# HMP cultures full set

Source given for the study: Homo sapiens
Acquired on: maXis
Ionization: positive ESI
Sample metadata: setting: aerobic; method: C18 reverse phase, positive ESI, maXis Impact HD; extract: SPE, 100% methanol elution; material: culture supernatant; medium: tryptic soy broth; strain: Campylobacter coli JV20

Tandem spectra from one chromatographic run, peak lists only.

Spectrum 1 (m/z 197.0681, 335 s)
197.0666,999
192.9820,56
173.9199,72
169.9405,56
169.0812,240
154.0272,133
132.0241,93
125.0290,56
124.0613,51
84.9259,70

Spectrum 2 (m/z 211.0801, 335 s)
211.0813,999
206.9939,70
183.0860,134
180.9904,70
167.0973,77
164.9376,70
154.0241,121
140.9898,75
98.0254,103
86.0636,172

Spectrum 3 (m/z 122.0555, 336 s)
122.0525,139
106.0383,122
105.0318,999
75.0951,23

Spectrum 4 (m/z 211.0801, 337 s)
211.0812,999
152.9376,43
138.0817,55
114.0522,85
99.8796,53
98.0258,142
97.0299,61
86.0646,110
85.8848,49
81.0381,51

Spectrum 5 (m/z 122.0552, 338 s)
122.0556,350
111.9776,50
106.0337,52
105.0326,999
79.0208,45

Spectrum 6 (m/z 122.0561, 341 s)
122.0556,199
113.9303,79
106.0403,175
105.0693,58
105.0340,999
104.9871,50
85.0129,67
79.0224,58

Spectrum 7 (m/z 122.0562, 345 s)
122.0564,155
109.9757,31
107.9753,42
106.0381,125
105.0337,999
102.0327,44
96.9945,75
95.0141,92
79.0242,151

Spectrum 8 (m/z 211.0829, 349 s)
211.0827,999
184.1168,67
183.0900,58
168.0898,67
154.0256,131
148.9762,94
145.9989,104
136.0592,64
125.0566,73
86.0639,158

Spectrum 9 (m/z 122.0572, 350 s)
122.0593,334
106.8930,31
106.0378,78
105.0345,999
79.0253,172

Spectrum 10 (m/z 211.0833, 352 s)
211.0807,999
187.9133,114
183.0936,141
179.0725,84
153.0448,97
150.0233,87
127.0480,84
114.0558,87
86.0642,369
84.0236,101

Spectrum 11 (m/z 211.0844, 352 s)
211.0835,999
183.1046,169
174.9185,122
167.0759,66
165.0934,61
155.1041,79
154.0258,77
139.0886,53
136.0216,63
86.0612,61

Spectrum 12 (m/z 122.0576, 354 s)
122.0583,414
109.9800,56
105.1058,33
105.0343,999
103.0190,26
79.0246,129

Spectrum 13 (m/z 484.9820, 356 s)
484.9835,999
482.0803,17
444.0707,23
422.8794,26
356.9659,17
339.0353,22
324.0316,17
315.0572,17
291.9132,19
214.9697,28

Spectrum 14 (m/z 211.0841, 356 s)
211.0844,999
186.9722,71
183.0959,100
170.8886,74
160.9874,103
138.0868,71
99.0305,113
98.0267,188
83.0550,78
80.0203,78

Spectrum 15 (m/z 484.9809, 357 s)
484.9807,999
374.8253,15
367.8293,19
298.9734,16
288.8475,20
285.7955,15
226.9760,15
181.9586,22
133.0389,16
82.9164,14

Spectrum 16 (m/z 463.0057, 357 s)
354.9722,282
298.9813,679
297.0046,320
282.9502,155
266.9283,140
225.9826,227
224.9809,999
223.0015,455
206.9756,115
167.0052,177

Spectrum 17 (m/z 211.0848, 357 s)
211.0820,999
168.9784,101
154.0261,38
138.0860,101
86.0660,94
85.0714,66
84.0495,60

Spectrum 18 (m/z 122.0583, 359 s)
122.0581,347
106.0484,50
105.0351,999
105.0117,45
103.0208,142
97.9728,64
79.0271,79

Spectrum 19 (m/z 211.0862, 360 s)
211.0874,999
185.0532,62
183.0957,47
155.1131,82
155.0317,53
138.0882,65
98.0282,53
86.0688,182
80.9190,73

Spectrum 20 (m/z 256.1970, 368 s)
256.1955,999
239.0553,77
237.1265,88
225.9758,77
130.0868,84
110.9410,105
108.9597,39
84.0193,74

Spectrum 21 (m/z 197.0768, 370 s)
197.0770,999
173.0327,85
169.0961,70
156.9090,85
154.0323,301
153.0218,73
152.0561,73
150.9184,91
149.9185,79
74.8991,115

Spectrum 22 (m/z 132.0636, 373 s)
132.0648,243
108.9755,62
105.9806,126
105.9623,92
102.9116,62
100.9119,67
99.9862,87
96.9792,84
86.0662,999
76.9042,64

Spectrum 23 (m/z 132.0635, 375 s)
132.0648,290
115.9292,80
113.9297,80
105.9837,282
92.9216,88
87.0731,202
86.0666,999

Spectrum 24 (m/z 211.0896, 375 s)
211.0888,999
197.0533,39
185.1205,40
183.1049,42
168.0936,38
155.1114,40
154.0329,35
98.0285,130
95.0477,40
86.0665,105

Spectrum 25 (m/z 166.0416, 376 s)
161.9616,44
130.9773,31
121.0479,64
120.0466,999
84.9351,122

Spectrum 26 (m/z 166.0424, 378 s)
143.9557,35
142.9750,102
124.0527,45
121.0385,65
120.0460,999
119.9019,57
103.0276,45
96.9112,57
79.0286,65

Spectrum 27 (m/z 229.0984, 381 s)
229.0976,999
204.7927,80
198.0781,80
186.9110,87
183.1126,91
183.0906,70
182.9365,101
181.0570,227
150.9233,70
84.0546,91

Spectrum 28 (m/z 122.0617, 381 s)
122.0630,327
106.0406,108
105.0385,999
98.9611,63

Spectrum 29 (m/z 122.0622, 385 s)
122.0633,394
106.9855,25
106.8799,25
106.0424,122
105.0392,999
79.0259,41

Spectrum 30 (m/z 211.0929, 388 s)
211.0931,999
197.1150,48
185.1186,50
183.1023,83
169.0368,48
151.0700,43
139.0991,55
114.0606,45
98.0304,161
86.0688,114

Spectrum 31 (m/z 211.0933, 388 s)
211.0921,999
209.0720,30
197.0428,30
185.1177,34
183.1061,36
176.8756,23
148.9972,30
114.0627,51
98.0294,37
86.0695,115

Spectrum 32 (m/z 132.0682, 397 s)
132.0676,268
118.9391,71
115.9344,73
110.9904,66
106.9782,60
97.9821,81
96.9812,92
87.0748,63
86.0704,999
78.9723,79

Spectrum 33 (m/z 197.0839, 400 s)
197.0824,999
179.1384,121
172.9350,90
169.1057,111
148.9211,66
137.0419,80
123.0451,73
122.0771,59
98.0353,187

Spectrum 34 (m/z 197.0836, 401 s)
197.0835,999
193.9613,60
172.9371,63
169.0931,87
167.0146,49
154.0329,109
124.0833,68
116.9405,74
98.0321,158

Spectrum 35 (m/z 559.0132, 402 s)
559.0139,999
358.9963,33
358.0008,28
357.0001,55
355.0125,28
300.0031,33
298.9885,28
224.9965,93
224.0155,41
223.0150,52

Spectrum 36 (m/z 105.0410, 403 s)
105.0391,999
103.0253,79
79.0329,116

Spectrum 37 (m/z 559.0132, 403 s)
559.0143,999
534.1149,41
373.0274,58
356.9945,67
316.1017,46
300.9923,52
298.0449,41
225.0002,120
224.0166,44
223.0138,62

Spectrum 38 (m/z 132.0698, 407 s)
132.0687,501
118.0027,106
116.9412,133
115.9319,55
106.9851,89
105.9891,147
96.9836,89
86.0703,999

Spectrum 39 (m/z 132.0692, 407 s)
132.0714,354
121.9305,97
116.0415,82
115.9340,149
106.9839,101
99.9988,153
97.9767,93
96.9821,231
89.8805,97
86.0718,999

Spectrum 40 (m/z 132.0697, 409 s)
132.0703,366
115.9321,40
108.9912,53
96.9887,84
87.9795,58
87.0762,63
86.0705,999

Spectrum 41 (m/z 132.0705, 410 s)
132.0698,567
116.9427,55
115.9493,93
115.9244,140
115.0591,169
113.9356,110
105.9864,93
87.9781,106
86.0710,999

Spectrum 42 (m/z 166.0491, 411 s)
166.0482,90
149.0221,112
138.9578,123
132.0190,90
124.0545,71
122.0875,49
120.0512,999

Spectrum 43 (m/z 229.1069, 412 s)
229.1057,999
182.9410,97
181.9353,79
181.0534,155
179.0902,97
175.1131,76
163.9165,76
142.9656,79
85.0093,119
83.0632,76

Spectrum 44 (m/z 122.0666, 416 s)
122.0673,373
105.0417,999
105.0179,27
103.0264,136
99.9180,28
75.9260,35

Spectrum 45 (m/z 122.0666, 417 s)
122.0634,248
106.0480,108
105.0435,999
98.9123,38
92.0344,54

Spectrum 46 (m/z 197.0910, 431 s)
197.0909,999
181.0625,191
169.1019,252
154.0410,76
153.0723,122
125.0848,156
125.0269,99
80.9217,72

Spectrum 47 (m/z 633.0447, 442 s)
633.0466,999
631.3665,28
373.0411,46
372.0086,32
355.0111,51
298.0339,33
226.9980,57
224.9994,51
224.0242,41
223.0275,27

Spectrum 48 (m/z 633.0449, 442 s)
633.0446,999
373.0384,39
372.0439,27
371.0418,59
356.0106,22
355.0182,25
299.0078,22
226.9984,27
225.0034,33
206.9947,22

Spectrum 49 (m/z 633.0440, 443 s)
633.0493,999
451.2274,54
373.0541,67
357.0122,115
356.0000,57
334.9733,78
301.0054,54
227.0388,78
227.0097,70
120.0576,63

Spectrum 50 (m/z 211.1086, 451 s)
211.1067,999
184.1183,29
170.1533,48
168.0488,63
164.0488,61
155.0473,66
114.0713,122
86.0754,137

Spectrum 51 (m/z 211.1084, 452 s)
211.1064,999
195.0696,63
184.1268,58
183.1127,56
150.0423,72
138.0935,86
98.0345,89
86.0755,119

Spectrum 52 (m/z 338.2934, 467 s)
338.2932,999
322.2742,78
321.2690,307
303.2640,86
199.1570,82
111.0948,213
100.0544,87
95.0665,98
83.0643,91
81.0494,68

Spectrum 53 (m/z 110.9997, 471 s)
110.9995,93
106.9905,69
105.9930,131
99.9903,108
97.9865,111
96.9899,999
95.9890,42
95.0066,64
87.9874,68
78.9818,73

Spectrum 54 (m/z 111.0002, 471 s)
108.9986,108
106.9913,512
105.9936,999
99.9881,162
99.8717,172
96.9907,994
88.9810,172
87.9863,945
86.9844,89
78.9804,59

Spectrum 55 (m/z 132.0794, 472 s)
132.0798,377
117.9399,47
115.0665,110
111.0012,51
105.9969,45
88.9792,39
87.0801,57
86.0778,999

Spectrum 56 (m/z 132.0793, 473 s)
132.0784,176
97.9857,57
96.9900,151
87.0797,50
86.0778,999

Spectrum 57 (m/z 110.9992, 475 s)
109.0047,92
106.9951,228
105.9946,469
97.9884,96
96.9900,999
88.9845,175
87.9847,333

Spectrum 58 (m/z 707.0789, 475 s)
707.0760,999
373.0519,50
372.0527,39
371.0476,37
284.9757,32
282.9814,35
269.9473,37
226.9922,32
224.0316,38
223.0258,31

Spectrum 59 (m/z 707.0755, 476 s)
707.0758,999
447.0537,28
374.0465,41
372.0496,51
371.0531,51
355.0223,29
299.0296,38
284.9681,27
225.0092,74
223.0362,35

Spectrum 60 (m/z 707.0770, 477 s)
707.0743,999
447.0659,49
431.0266,51
373.0594,37
372.0385,40
371.0301,34
285.9720,36
225.0129,43
224.9946,52
223.0316,47

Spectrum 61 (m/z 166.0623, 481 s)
149.0376,69
149.0139,57
139.1041,57
131.0004,77
125.0847,80
124.0683,163
120.0613,999
103.0362,74

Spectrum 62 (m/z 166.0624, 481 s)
150.0687,51
139.1065,117
131.0266,150
124.0644,78
120.0594,999
80.9286,51

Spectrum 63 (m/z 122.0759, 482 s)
122.0765,256
105.0492,999

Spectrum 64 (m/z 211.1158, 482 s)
211.1162,999
188.0694,70
183.1470,59
183.1215,117
183.0301,70
138.1024,92
130.0185,44
114.0709,123
98.0699,77
98.0329,95

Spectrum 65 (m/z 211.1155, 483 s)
211.1155,999
192.0770,37
183.1261,58
169.0637,58
168.1120,55
154.0479,62
137.0760,46
99.0429,69
98.0388,58
86.0799,256

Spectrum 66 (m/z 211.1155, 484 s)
211.1182,999
169.0695,58
168.0529,86
167.1224,33
154.0505,83
136.0558,86
122.0491,55
98.0425,228
97.0441,69
86.0771,86

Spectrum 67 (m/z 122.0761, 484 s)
122.0759,218
106.0530,109
105.0508,999
81.0527,53

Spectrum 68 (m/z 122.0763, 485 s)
122.0773,330
107.0135,23
106.0562,41
105.0506,999
103.0330,35
91.0337,59
83.0411,37
79.0312,73

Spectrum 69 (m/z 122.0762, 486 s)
122.0762,249
106.0559,38
105.0510,999
105.0138,44
103.0350,38
79.0338,52

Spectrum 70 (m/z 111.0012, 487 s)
105.9958,510
97.9878,85
96.9923,999
87.9870,247

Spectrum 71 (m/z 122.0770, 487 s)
122.0767,296
106.0518,102
105.0506,999
79.0372,77
79.0172,27

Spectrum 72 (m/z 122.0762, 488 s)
122.0761,249
112.0183,40
106.0537,153
105.0511,999
104.9565,70
98.9263,61
79.0395,51

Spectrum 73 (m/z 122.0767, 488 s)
122.0751,280
106.0566,90
105.0520,999
101.9534,65
80.9301,29
79.0379,37

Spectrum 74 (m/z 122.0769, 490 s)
122.0750,268
106.0534,69
105.0515,999
81.0557,23
79.0367,29
77.0207,34

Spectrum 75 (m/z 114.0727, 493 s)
114.0735,999
99.4870,54
79.0377,157

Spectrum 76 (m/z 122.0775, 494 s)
122.0789,206
106.0568,76
105.0521,999
103.0381,68
79.0367,36

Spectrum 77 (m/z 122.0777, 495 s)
122.0764,143
106.0617,69
105.0522,999
79.0387,40

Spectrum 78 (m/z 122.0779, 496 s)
122.0761,217
106.9653,28
106.0572,88
105.0528,999
105.0257,29
103.0351,38
78.0241,41

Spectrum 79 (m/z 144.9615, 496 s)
144.9630,188
133.9392,41
123.9495,118
121.9478,999
103.9371,47
99.0280,57
94.9281,53
84.0669,34

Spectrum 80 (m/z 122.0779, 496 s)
122.0767,106
106.8874,35
106.0523,31
105.0530,999
79.0389,102

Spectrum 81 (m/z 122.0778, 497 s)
122.0771,227
106.0529,66
105.0522,999
104.0465,41
103.0336,36
81.0462,35

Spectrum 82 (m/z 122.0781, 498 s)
122.0768,339
106.0545,179
105.0525,999
103.0385,109

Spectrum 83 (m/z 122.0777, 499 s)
122.0792,536
106.0552,97
105.0525,999
79.0376,136

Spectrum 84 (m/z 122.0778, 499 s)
122.0774,164
106.0609,104
105.0521,999
103.9400,40
79.0389,47
77.0216,46

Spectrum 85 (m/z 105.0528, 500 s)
105.0528,999
103.0347,38
102.0310,40
79.0356,231

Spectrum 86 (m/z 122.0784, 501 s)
122.0782,197
106.0560,109
105.0523,999
103.0428,39
94.0602,52

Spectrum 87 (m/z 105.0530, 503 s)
105.0523,999
79.0351,191

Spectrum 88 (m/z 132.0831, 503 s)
132.0815,375
121.9438,103
118.0056,103
116.0526,59
109.0000,71
107.9887,86
99.9981,74
96.9933,145
87.0830,98
86.0801,999

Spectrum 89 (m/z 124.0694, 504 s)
124.0710,999
106.0544,41
83.0431,41

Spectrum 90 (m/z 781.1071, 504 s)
781.1096,999
430.0412,58
371.0629,125
357.0283,53
301.0262,57
300.0323,60
299.0339,50
284.9971,52
284.9846,42
225.0165,68

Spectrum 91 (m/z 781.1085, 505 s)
781.1107,999
447.0717,61
446.0804,55
373.0593,76
372.0684,81
371.0643,114
358.9967,72
299.0291,80
298.0517,57
224.0417,58

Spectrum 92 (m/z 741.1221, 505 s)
503.0535,527
429.0442,475
355.0363,520
300.0321,800
299.0309,999
281.0270,413
239.0688,674
225.0213,596
167.0360,966
149.0242,475

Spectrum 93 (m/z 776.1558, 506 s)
445.0735,576
372.0642,491
371.0640,999
355.0363,648
300.0356,487
299.0299,813
284.9816,656
226.0195,339
225.0202,927
223.0382,444

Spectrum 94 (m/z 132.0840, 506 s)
132.0842,391
121.9505,75
105.9997,64
86.0801,999
78.9802,96

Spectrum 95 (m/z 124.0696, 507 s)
124.0697,999
106.0542,105
105.0557,77
83.0416,54
83.0030,102

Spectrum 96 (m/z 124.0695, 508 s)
124.0675,999
106.0558,176
83.0463,163

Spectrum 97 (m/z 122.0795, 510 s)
122.0764,169
106.0609,51
105.0527,999
103.0370,56
81.9823,27
79.0441,31
77.0250,22

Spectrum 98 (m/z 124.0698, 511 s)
124.0689,999
83.0511,81

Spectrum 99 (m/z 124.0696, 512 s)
124.0697,999
108.0395,55
107.0467,64
106.0580,144
84.0305,59
83.0455,43

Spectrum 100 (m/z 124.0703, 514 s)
124.0693,999
106.0551,306
83.0546,82
